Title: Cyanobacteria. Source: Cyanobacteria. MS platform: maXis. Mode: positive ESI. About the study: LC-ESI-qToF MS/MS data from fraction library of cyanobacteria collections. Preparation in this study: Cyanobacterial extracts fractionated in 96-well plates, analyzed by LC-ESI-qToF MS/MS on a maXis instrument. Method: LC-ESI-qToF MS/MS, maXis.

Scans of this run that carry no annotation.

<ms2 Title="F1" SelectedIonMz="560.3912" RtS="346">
<masses>107.049 153.128 170.154 194.116 288.156 404.309 455.283 488.345 490.364 506.360 507.366 508.379 524.372 525.375 526.384 540.366 558.313 560.388</masses>
<heights>13 15 14 13 26 14 13 17 20 35 16 39 56 20 20 30 100 13</heights>
</ms2>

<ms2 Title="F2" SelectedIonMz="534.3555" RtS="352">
<masses>123.045 131.088 226.152 247.019 314.142 332.173 351.136 399.128 420.823 444.224 444.284 448.292 462.297 463.304 464.310 531.342 532.355 534.356</masses>
<heights>1 1 1 1 1 2 1 1 1 1 1 1 12 3 2 1 1 100</heights>
</ms2>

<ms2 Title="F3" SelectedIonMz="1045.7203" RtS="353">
<masses>534.356 535.358 536.368 537.371</masses>
<heights>100 31 16 5</heights>
</ms2>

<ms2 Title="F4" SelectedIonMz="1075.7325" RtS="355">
<masses>220.097 292.152 306.177 534.357 535.357 536.374 537.368 550.347 562.353 563.358 564.365 565.314 565.367 566.349 567.350 568.359 569.366</masses>
<heights>6 5 6 59 23 20 11 6 28 14 100 5 40 38 14 8 5</heights>
</ms2>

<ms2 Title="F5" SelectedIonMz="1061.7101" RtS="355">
<masses>334.157 463.302 521.304 534.355 535.363 536.371 537.377 538.383 546.354 548.332 549.339 549.384 550.344 551.342 552.354 553.358 564.363 1041.078</masses>
<heights>8 10 10 80 29 42 13 12 9 26 14 7 100 40 32 10 15 8</heights>
</ms2>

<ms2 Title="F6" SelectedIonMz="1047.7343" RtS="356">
<masses>534.356 535.359 536.370 537.375 538.374</masses>
<heights>100 39 61 20 4</heights>
</ms2>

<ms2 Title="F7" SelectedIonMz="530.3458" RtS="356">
<masses>117.072 147.078 167.092 187.150 234.159 321.224 355.227 387.998 418.307 436.320 462.301 465.309 510.357 511.361 512.339 513.347 528.375 530.343</masses>
<heights>56 28 24 24 23 27 22 22 23 31 100 24 85 34 48 25 32 26</heights>
</ms2>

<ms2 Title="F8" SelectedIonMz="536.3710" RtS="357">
<masses>462.297 464.313 465.317 522.362 534.356 536.372</masses>
<heights>1 6 2 1 30 100</heights>
</ms2>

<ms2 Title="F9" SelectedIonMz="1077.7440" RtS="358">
<masses>306.169 478.298 534.355 535.361 536.369 537.374 538.382 550.348 562.347 563.350 564.366 565.367 566.372 567.373 568.358</masses>
<heights>6 4 19 6 43 19 9 8 14 6 100 35 16 7 8</heights>
</ms2>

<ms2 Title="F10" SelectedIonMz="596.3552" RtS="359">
<masses>166.080 206.078 292.155 294.126 303.179 309.157 318.172 319.171 362.198 378.188 379.189 476.275 479.301 548.366 562.337 593.369 594.366 596.359</masses>
<heights>9 8 31 11 12 7 11 8 9 27 7 9 7 7 11 8 9 100</heights>
</ms2>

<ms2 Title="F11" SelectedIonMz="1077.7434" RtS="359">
<masses>291.186 534.354 535.362 536.371 537.372 538.382 542.386 546.366 548.367 550.349 551.351 552.352 562.349 564.366 565.368 566.380 567.388 568.366</masses>
<heights>5 13 11 50 17 11 5 5 5 46 26 9 8 100 35 34 9 9</heights>
</ms2>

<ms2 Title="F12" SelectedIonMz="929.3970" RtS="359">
<masses>195.066 281.098 385.159 395.164 471.180 481.205 550.350 551.359 552.349 558.226 564.365 567.242 568.240 625.249 643.266 654.275 815.333 929.399</masses>
<heights>11 10 9 12 8 8 34 14 8 9 14 8 9 10 10 12 15 100</heights>
</ms2>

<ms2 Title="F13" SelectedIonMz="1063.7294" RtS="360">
<masses>186.998 263.143 278.174 385.223 462.289 520.331 532.342 534.352 535.364 536.367 537.371 538.230 538.381 539.346 550.348 551.350 565.357 599.341</masses>
<heights>11 11 11 11 14 14 21 40 31 91 36 13 13 13 100 29 13 11</heights>
</ms2>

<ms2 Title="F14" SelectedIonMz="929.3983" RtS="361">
<masses>195.061 281.098 367.134 368.134 385.147 395.165 453.173 471.177 550.353 551.358 552.359 557.224 564.368 567.242 643.257 653.283 729.291 929.396</masses>
<heights>7 13 9 8 13 9 7 7 19 7 7 13 10 10 14 12 11 100</heights>
</ms2>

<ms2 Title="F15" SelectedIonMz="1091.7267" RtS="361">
<masses>306.166 478.301 536.368 550.349 551.354 552.356 562.345 564.366 565.368 566.377 567.384 568.367 580.370</masses>
<heights>7 4 5 57 33 13 18 100 28 26 17 7 5</heights>
</ms2>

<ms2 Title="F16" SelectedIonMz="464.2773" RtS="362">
<masses>91.056 139.101 155.106 174.086 243.308 254.105 278.129 339.204 375.195 396.288 397.253 418.280 419.379 436.229 452.751 461.315 462.257 464.278</masses>
<heights>4 4 5 4 5 5 4 4 4 7 4 6 5 4 4 4 4 100</heights>
</ms2>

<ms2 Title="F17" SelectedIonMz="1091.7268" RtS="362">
<masses>306.167 307.176 534.350 548.328 550.350 551.352 552.358 562.351 563.355 564.366 565.369 566.378 567.385 568.379 580.359</masses>
<heights>7 4 4 7 57 23 8 18 9 100 39 38 13 10 4</heights>
</ms2>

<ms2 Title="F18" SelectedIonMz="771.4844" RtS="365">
<masses>111.045 171.086 181.125 208.131 239.116 292.155 305.149 327.262 331.162 353.123 412.280 434.274 442.225 458.294 465.274 551.320 768.389 771.487</masses>
<heights>10 9 13 10 8 8 8 15 11 9 9 8 9 9 15 9 13 100</heights>
</ms2>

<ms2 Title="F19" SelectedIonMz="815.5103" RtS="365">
<masses>105.073 229.080 231.202 249.113 359.181 366.876 384.157 396.290 413.243 430.146 544.207 550.381 666.298 766.273 802.374 802.475 811.558 815.512</masses>
<heights>9 7 7 9 7 10 8 7 8 8 7 8 7 9 10 8 8 100</heights>
</ms2>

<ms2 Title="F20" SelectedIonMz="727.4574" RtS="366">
<masses>136.093 207.142 241.164 266.951 290.169 328.686 350.126 360.258 466.241 503.276 537.376 548.204 578.850 581.271 641.413 713.705 721.645 727.461</masses>
<heights>6 5 6 5 5 5 5 5 5 6 5 6 5 5 5 5 5 100</heights>
</ms2>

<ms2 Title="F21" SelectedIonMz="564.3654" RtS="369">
<masses>153.128 170.156 171.158 220.097 280.191 292.152 306.167 349.150 478.293 480.305 509.384 510.355 510.401 543.387 561.343 561.390 562.350 564.364</masses>
<heights>4 4 4 5 4 4 5 3 19 8 4 3 4 4 3 8 32 100</heights>
</ms2>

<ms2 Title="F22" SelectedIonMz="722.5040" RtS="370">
<masses>79.072 123.074 131.071 149.124 184.080 208.148 250.179 273.000 361.240 410.262 431.290 438.225 439.113 446.964 516.873 662.328 664.712 722.497</masses>
<heights>33 32 41 36 33 37 36 34 40 37 36 41 33 36 33 45 33 100</heights>
</ms2>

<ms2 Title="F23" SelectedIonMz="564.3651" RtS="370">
<masses>185.100 206.078 210.141 221.098 292.155 306.165 346.191 348.177 477.274 478.290 479.295 480.311 529.323 542.393 548.329 561.401 562.351 564.364</masses>
<heights>5 9 7 5 12 5 5 7 6 24 13 9 6 6 6 5 45 100</heights>
</ms2>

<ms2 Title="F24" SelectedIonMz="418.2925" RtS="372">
<masses>114.035 131.081 168.099 180.063 181.060 191.108 205.087 208.122 234.121 287.236 294.732 297.071 300.887 306.202 345.290 364.382 416.327 418.292</masses>
<heights>6 6 6 77 6 6 7 6 8 6 6 6 6 6 6 6 7 100</heights>
</ms2>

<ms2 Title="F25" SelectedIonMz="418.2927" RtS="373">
<masses>121.067 179.051 180.063 181.066 234.113 287.233 384.280 400.280 418.292</masses>
<heights>5 5 100 11 4 4 6 13 96</heights>
</ms2>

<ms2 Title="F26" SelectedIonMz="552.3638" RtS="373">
<masses>220.128 260.126 261.130 277.165 290.175 292.149 306.167 332.182 333.188 346.195 480.321 518.321 532.337 533.345 534.350 535.364 550.350 552.363</masses>
<heights>6 33 8 18 6 5 9 84 19 9 6 9 6 6 6 8 100 57</heights>
</ms2>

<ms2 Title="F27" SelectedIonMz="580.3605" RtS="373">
<masses>95.046 168.070 206.078 210.146 250.104 278.136 290.135 290.182 292.152 293.154 319.164 332.185 337.180 364.211 376.210 462.284 578.375 580.362</masses>
<heights>7 7 25 20 18 8 11 7 30 15 9 28 15 13 11 10 15 100</heights>
</ms2>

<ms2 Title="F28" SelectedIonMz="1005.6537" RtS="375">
<masses>166.087 196.127 234.115 260.124 264.157 332.183 333.186 478.292 479.292 518.353 532.337 533.347 548.334 550.349 550.442 551.354 552.362 553.366</masses>
<heights>5 4 5 9 12 68 17 17 8 6 8 5 4 100 5 36 40 12</heights>
</ms2>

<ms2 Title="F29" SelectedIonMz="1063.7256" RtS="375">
<masses>234.107 277.167 332.182 416.267 517.348 532.337 533.342 534.354 535.355 536.369 537.371 538.358 539.392 540.256 541.256 550.350 551.347 552.367</masses>
<heights>7 9 32 7 7 12 8 77 28 100 35 9 7 32 6 53 29 15</heights>
</ms2>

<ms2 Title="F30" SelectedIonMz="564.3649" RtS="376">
<masses>165.125 293.159 299.697 348.174 349.178 349.208 372.251 377.203 460.278 476.276 477.289 478.288 479.290 480.308 555.353 562.345 562.420 564.365</masses>
<heights>3 5 3 17 4 4 3 5 4 6 4 42 9 8 4 10 4 100</heights>
</ms2>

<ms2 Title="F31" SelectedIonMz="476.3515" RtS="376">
<masses>109.070 117.068 137.100 149.056 247.119 293.183 295.204 328.198 355.272 378.276 404.205 418.278 421.239 451.193 453.241 464.754 473.205 473.347</masses>
<heights>100 69 59 76 70 66 72 63 62 66 61 63 62 65 70 69 65 92</heights>
</ms2>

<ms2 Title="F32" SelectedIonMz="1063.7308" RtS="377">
<masses>332.185 361.260 506.327 517.355 518.357 519.357 530.378 534.353 535.355 536.368 537.372 540.253 540.302 541.262 550.350 551.349 552.361 566.345</masses>
<heights>24 15 12 15 15 15 26 100 28 88 43 77 22 17 60 19 20 17</heights>
</ms2>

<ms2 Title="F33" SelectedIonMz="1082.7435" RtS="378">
<masses>260.122 332.183 333.186 334.189 480.310 532.339 534.350 548.369 549.373 550.350 551.353 552.365 553.368 554.375</masses>
<heights>5 100 30 5 6 4 7 7 10 88 52 95 42 9</heights>
</ms2>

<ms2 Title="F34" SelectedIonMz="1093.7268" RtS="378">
<masses>332.181 333.190 348.175 548.367 550.347 551.360 552.366 553.367 562.347 563.351 564.365 565.369 566.367 567.358 567.377 568.371 569.348 570.364</masses>
<heights>16 6 8 8 24 6 16 10 21 13 100 37 43 12 15 10 6 6</heights>
</ms2>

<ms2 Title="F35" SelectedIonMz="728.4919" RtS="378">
<masses>135.004 166.080 169.126 229.173 259.148 272.157 273.148 304.140 456.319 466.761 478.303 479.327 527.369 559.152 657.255 706.994 725.224 728.492</masses>
<heights>4 4 5 4 4 4 5 5 4 5 4 10 6 5 5 4 4 100</heights>
</ms2>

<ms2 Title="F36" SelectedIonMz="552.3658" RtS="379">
<masses>260.126 261.128 332.183 333.185 463.299 520.338 534.353 549.374 550.352 552.366</masses>
<heights>48 9 100 17 5 4 5 26 40 66</heights>
</ms2>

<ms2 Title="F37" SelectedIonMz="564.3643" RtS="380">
<masses>192.097 210.154 258.278 290.176 305.159 348.179 349.181 360.246 478.294 479.293 480.300 481.315 528.403 534.321 548.332 561.373 562.351 564.364</masses>
<heights>13 9 7 9 6 99 14 7 36 24 13 7 7 13 9 7 24 100</heights>
</ms2>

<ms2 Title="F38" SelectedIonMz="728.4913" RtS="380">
<masses>117.090 168.103 170.156 179.108 190.124 233.152 240.130 318.138 450.292 456.320 459.787 481.775 504.313 548.373 552.363 552.845 689.848 728.491</masses>
<heights>6 5 5 5 5 5 5 4 4 8 4 5 5 4 5 5 5 100</heights>
</ms2>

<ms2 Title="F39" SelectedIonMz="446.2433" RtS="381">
<masses>166.032 179.094 190.118 225.135 237.120 245.158 251.020 261.142 302.187 317.165 320.189 334.306 351.184 365.439 369.211 383.221 426.661 446.244</masses>
<heights>2 3 2 2 3 3 3 2 3 2 3 2 3 3 2 2 2 100</heights>
</ms2>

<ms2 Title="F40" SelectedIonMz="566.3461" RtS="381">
<masses>166.083 274.141 280.154 308.154 309.156 348.177 349.181 418.254 478.296 479.290 480.308 534.319 535.319 548.326 549.333 564.361 566.344</masses>
<heights>6 7 6 5 6 100 17 6 23 10 6 12 4 12 6 40 86</heights>
</ms2>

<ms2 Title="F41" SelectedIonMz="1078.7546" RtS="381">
<masses>462.297 548.372 549.374 550.384 551.388 552.387</masses>
<heights>5 100 62 44 13 4</heights>
</ms2>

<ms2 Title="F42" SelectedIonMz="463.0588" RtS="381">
<masses>134.095 135.099 179.003 181.001 188.057 189.054 206.997 215.083 219.093 242.975 244.971 246.973 329.209 337.165 452.793 461.064 461.316 463.059</masses>
<heights>40 20 32 22 32 13 36 19 100 16 55 27 13 14 15 29 14 30</heights>
</ms2>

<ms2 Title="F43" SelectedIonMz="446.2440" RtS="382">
<masses>119.099 144.930 173.141 209.085 209.134 223.094 252.198 294.097 303.004 364.743 369.265 379.276 397.764 440.268 443.285 444.326 444.358 446.243</masses>
<heights>3 3 3 3 3 3 4 3 3 4 3 3 3 3 3 3 3 100</heights>
</ms2>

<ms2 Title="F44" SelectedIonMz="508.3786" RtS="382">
<masses>115.057 125.098 138.085 142.076 147.082 171.117 199.105 234.013 235.156 260.130 279.217 420.798 440.515 475.739 490.360 492.383 505.367 506.264</masses>
<heights>16 22 17 15 17 16 15 15 17 16 15 16 16 15 33 100 16 23</heights>
</ms2>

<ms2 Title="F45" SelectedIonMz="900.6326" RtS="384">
<masses>277.165 375.250 376.252 462.297 464.311 548.370 549.372 550.384 551.387</masses>
<heights>5 48 11 8 5 100 32 35 13</heights>
</ms2>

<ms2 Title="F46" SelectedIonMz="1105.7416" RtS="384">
<masses>292.156 348.177 494.289 548.370 549.370 550.381 551.396 564.367 565.362 566.345 567.352 578.347 579.345 580.361 581.363 582.370 583.378 584.384</masses>
<heights>5 13 4 40 10 21 8 12 5 34 6 6 6 100 42 23 10 5</heights>
</ms2>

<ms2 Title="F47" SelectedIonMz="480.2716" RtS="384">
<masses>150.095 208.094 216.100 236.089 262.106 263.105 263.142 314.051 351.199 416.246 429.168 434.259 435.288 449.247 452.265 462.261 463.265 480.271</masses>
<heights>15 7 6 10 100 11 7 7 6 8 6 9 6 8 9 15 7 75</heights>
</ms2>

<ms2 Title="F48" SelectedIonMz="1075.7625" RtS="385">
<masses>277.164 278.168 464.311 532.334 534.354 548.370 549.373 550.382 551.384 552.367 553.369 566.346</masses>
<heights>53 7 4 10 5 100 32 95 31 33 8 5</heights>
</ms2>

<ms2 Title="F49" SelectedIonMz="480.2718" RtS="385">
<masses>140.104 150.090 152.046 168.105 181.074 216.102 220.100 222.075 223.078 236.089 262.104 263.108 366.269 417.261 448.245 462.262 478.281 480.271</masses>
<heights>5 11 4 5 5 9 5 6 4 10 100 13 5 5 7 11 13 83</heights>
</ms2>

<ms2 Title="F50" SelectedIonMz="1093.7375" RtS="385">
<masses>277.166 278.167 294.166 348.175 533.340 548.369 549.371 550.351 550.377 551.354 552.365 553.366 564.365 565.367 566.344 567.347 580.355 581.367</masses>
<heights>63 18 15 20 11 48 29 100 74 31 51 23 86 46 65 49 19 11</heights>
</ms2>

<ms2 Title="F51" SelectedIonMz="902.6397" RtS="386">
<masses>204.099 220.134 277.164 278.166 279.169 375.248 376.253 386.266 462.305 534.346 548.369 549.368 550.349 551.355 551.391 552.361 553.367 554.373</masses>
<heights>6 10 80 9 6 100 17 6 8 7 23 17 91 30 22 49 16 7</heights>
</ms2>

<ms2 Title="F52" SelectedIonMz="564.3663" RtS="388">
<masses>210.112 223.114 236.126 238.147 262.140 274.135 292.149 293.157 294.161 305.195 348.181 360.218 478.292 546.357 561.378 562.287 562.345 564.364</masses>
<heights>3 3 3 3 4 3 4 5 6 5 8 4 6 3 4 5 13 100</heights>
</ms2>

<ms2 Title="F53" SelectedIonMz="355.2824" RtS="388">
<masses>117.073 135.147 138.024 147.077 165.095 167.085 172.137 179.108 220.942 223.159 228.130 284.214 313.687 335.711 344.690 353.265 353.310 355.279</masses>
<heights>7 12 8 7 7 7 9 9 8 8 11 10 10 10 8 27 7 100</heights>
</ms2>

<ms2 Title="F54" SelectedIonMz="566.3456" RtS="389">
<masses>162.091 176.106 210.109 236.130 276.152 278.169 293.158 294.163 478.290 480.305 482.311 533.334 548.325 563.293 563.345 564.286 564.363 566.349</masses>
<heights>10 16 10 17 10 12 76 13 29 13 14 10 11 18 31 31 98 100</heights>
</ms2>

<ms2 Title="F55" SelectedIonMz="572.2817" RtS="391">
<masses>126.131 185.124 192.060 238.753 255.171 278.174 281.146 295.170 359.180 396.242 410.274 504.222 552.404 554.258 556.472 569.290 570.383 572.283</masses>
<heights>7 8 7 7 8 8 7 8 8 8 7 8 7 8 7 8 9 100</heights>
</ms2>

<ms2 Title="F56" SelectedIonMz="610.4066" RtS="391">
<masses>162.096 175.092 198.138 202.099 230.114 275.155 366.222 390.182 396.305 412.268 457.983 524.332 525.341 526.352 527.340 607.367 608.348 610.405</masses>
<heights>9 8 8 7 9 9 11 8 10 8 8 27 22 13 13 18 20 100</heights>
</ms2>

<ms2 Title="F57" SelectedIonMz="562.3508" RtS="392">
<masses>162.088 181.106 210.109 221.130 274.141 280.153 293.159 348.169 360.213 361.228 372.252 458.317 476.276 480.306 494.303 525.373 526.382 562.345</masses>
<heights>28 22 30 23 46 29 100 21 62 28 29 34 24 42 27 25 26 76</heights>
</ms2>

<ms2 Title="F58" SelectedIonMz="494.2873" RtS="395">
<masses>216.099 236.090 250.104 264.116 276.121 277.122 311.142 416.257 462.262 476.277 477.279 492.279 494.288</masses>
<heights>7 5 5 3 77 18 3 4 6 14 4 4 100</heights>
</ms2>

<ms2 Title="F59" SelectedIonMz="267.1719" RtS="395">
<masses>98.978 113.131 129.072 137.130 144.075 155.081 160.083 190.901 197.223 205.107 210.876 223.207 226.158 232.129 244.078 247.082 267.172</masses>
<heights>4 4 5 6 5 4 4 4 6 4 7 5 5 4 7 4 100</heights>
</ms2>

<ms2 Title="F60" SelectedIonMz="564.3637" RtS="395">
<masses>162.088 205.108 206.116 220.088 260.124 274.141 291.181 293.157 346.199 347.202 360.216 361.216 372.251 546.349 548.369 561.325 562.356 564.363</masses>
<heights>8 10 10 7 20 22 31 12 48 13 15 8 8 9 10 7 14 100</heights>
</ms2>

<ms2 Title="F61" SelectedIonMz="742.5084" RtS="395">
<masses>72.930 150.093 217.099 218.113 276.120 294.179 303.180 413.287 466.907 470.329 472.315 478.216 491.098 493.334 547.783 665.434 729.658 742.506</masses>
<heights>3 3 4 3 5 3 3 3 3 4 3 3 3 3 3 3 3 100</heights>
</ms2>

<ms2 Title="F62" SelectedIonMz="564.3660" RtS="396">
<masses>208.131 260.124 291.179 292.182 306.167 346.199 347.203 360.214 546.355 547.360 548.371 562.349 564.365</masses>
<heights>4 20 29 4 6 81 20 4 8 4 4 9 100</heights>
</ms2>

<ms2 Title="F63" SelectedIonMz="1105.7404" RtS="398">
<masses>291.181 306.169 346.199 347.201 348.207 362.187 478.288 546.359 547.362 548.368 549.374 550.378 562.348 564.365 565.369 566.378 567.382 580.355</masses>
<heights>7 5 66 20 6 6 5 14 6 14 10 5 14 100 37 29 10 8</heights>
</ms2>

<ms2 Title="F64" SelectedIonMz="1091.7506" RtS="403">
<masses>332.182 346.198 493.384 531.365 532.367 543.383 544.393 545.399 546.352 546.391 548.369 549.371 550.351 551.355 552.364 564.363 565.365 580.356</masses>
<heights>87 57 26 30 34 22 64 39 30 22 97 48 100 37 49 81 38 52</heights>
</ms2>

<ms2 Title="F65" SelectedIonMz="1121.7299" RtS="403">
<masses>166.084 210.145 236.129 346.199 531.368 533.370 564.365 565.371 566.377 576.356 578.340 579.344 580.358 581.355 582.366 583.367 590.381 612.351</masses>
<heights>14 18 8 33 10 11 50 30 19 11 36 14 100 39 27 9 8 20</heights>
</ms2>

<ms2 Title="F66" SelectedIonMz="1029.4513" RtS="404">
<masses>284.205 316.195 325.148 346.193 495.223 548.380 554.235 557.229 564.363 565.372 566.391 581.256 605.240 662.332 667.286 677.446 925.387 1029.456</masses>
<heights>11 11 11 32 12 15 11 11 18 17 16 18 11 12 14 11 14 100</heights>
</ms2>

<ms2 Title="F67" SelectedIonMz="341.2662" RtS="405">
<masses>101.006 131.900 133.089 149.024 149.136 173.076 214.271 216.957 237.031 244.094 265.927 273.952 279.181 304.149 322.269 339.252 339.343 341.266</masses>
<heights>6 9 6 7 5 6 8 6 5 7 6 5 7 6 5 6 5 100</heights>
</ms2>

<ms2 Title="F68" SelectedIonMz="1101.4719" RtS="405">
<masses>291.180 306.167 346.194 347.204 471.187 482.203 539.217 562.350 564.367 565.375 566.389 567.239 729.294 739.312 815.317 826.365 901.352 1101.473</masses>
<heights>7 8 10 9 7 7 8 36 23 10 7 8 12 7 7 10 9 100</heights>
</ms2>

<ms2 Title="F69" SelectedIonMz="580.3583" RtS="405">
<masses>134.106 165.098 166.086 215.105 220.093 220.132 276.120 282.122 288.161 292.156 349.216 362.189 363.200 434.284 549.336 578.332 578.340 580.358</masses>
<heights>12 9 21 9 16 14 28 14 10 9 18 57 12 9 11 12 20 100</heights>
</ms2>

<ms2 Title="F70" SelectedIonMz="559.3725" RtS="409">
<masses>162.090 176.106 205.107 206.117 274.138 291.180 296.676 302.166 311.240 317.172 317.675 366.220 387.226 388.229 439.252 473.299 474.303 559.373</masses>
<heights>4 4 7 3 6 22 3 3 10 4 3 3 32 6 3 22 6 100</heights>
</ms2>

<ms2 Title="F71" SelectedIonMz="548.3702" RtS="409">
<masses>99.071 117.071 153.131 189.165 194.113 237.158 280.189 281.194 460.281 461.286 462.298 463.300 526.393 527.390 528.400 545.401 546.358 548.368</masses>
<heights>10 12 10 12 12 13 16 17 35 20 32 17 12 69 26 28 100 73</heights>
</ms2>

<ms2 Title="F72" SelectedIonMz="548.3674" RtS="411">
<masses>111.087 126.093 144.083 152.143 197.125 209.189 210.146 280.196 460.284 461.295 462.299 463.299 466.323 527.385 545.286 545.415 546.356 548.367</masses>
<heights>6 6 6 9 6 6 8 7 38 9 12 8 6 15 6 11 100 39</heights>
</ms2>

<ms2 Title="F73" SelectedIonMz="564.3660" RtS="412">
<masses>162.088 177.115 205.104 206.118 208.129 220.130 234.107 260.128 290.174 291.181 292.184 346.198 458.322 476.277 478.284 562.347 564.366</masses>
<heights>5 5 7 4 3 7 3 5 4 32 6 7 3 5 4 73 100</heights>
</ms2>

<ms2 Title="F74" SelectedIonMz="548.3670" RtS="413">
<masses>95.090 109.066 210.149 259.956 265.132 311.242 457.170 460.281 461.285 462.296 482.270 486.733 526.771 532.955 535.725 545.354 546.354 548.365</masses>
<heights>7 8 10 8 7 7 8 39 18 17 7 8 7 7 8 11 100 66</heights>
</ms2>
